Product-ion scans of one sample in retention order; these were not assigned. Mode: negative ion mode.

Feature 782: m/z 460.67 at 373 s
126.90	100

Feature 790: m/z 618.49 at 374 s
126.91	100
192.07	20
229.48	25
248.76	28
250.75	70
252.75	79
254.75	21
296.75	25
298.74	46
318.75	23
320.74	32

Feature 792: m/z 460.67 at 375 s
361.20	100

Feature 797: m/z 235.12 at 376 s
235.12	100

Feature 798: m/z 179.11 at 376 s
178.01	100

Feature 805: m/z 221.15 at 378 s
129.06	100

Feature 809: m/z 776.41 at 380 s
112.01	17
126.90	18
214.90	52
216.90	100
336.82	18
398.74	27
400.74	29
414.73	15
477.65	40
479.64	49
481.65	17
522.65	21
524.65	25
598.56	22
614.56	18
774.41	22
776.41	75

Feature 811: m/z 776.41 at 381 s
126.90	18
214.90	32
216.90	37
336.82	22
398.73	46
400.73	29
412.73	18
443.72	18
454.73	23
477.65	40
479.65	64
522.65	27
524.65	28
526.64	18
598.56	17
600.57	20
774.41	62
776.41	100

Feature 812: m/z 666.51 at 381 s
126.91	71
228.81	36
350.82	28
360.15	30
424.75	100
426.75	70
428.75	33
504.66	38
506.65	46
506.67	28
586.58	44

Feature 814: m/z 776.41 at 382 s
214.90	22
216.90	31
398.73	41
400.73	23
414.73	14
442.72	20
444.72	19
477.65	30
479.65	46
481.65	17
522.65	19
524.65	39
568.56	14
598.56	14
600.56	13
614.55	14
774.41	37
776.41	100

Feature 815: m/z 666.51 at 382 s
126.91	25
342.82	27
396.74	16
422.75	24
424.75	100
426.75	62
428.74	20
504.66	30
506.66	27
506.67	16
508.67	16

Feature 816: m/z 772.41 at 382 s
126.90	59
172.92	36
214.90	67
216.83	53
396.74	36
442.72	47
475.65	38
477.65	90
524.58	34
534.65	37
612.56	65
772.41	100

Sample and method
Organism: Asparagopsis taxiformis
Mass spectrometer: Bruker timsTOF
Time: Summer
Sampling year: 2023
Material: gametophyte thalli
Sample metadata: temp: 28; chromatography: Reversed phase; Phenomenex Kinetex C18 (50 x 2.1mm,1.7um); fractiontype: D'
Data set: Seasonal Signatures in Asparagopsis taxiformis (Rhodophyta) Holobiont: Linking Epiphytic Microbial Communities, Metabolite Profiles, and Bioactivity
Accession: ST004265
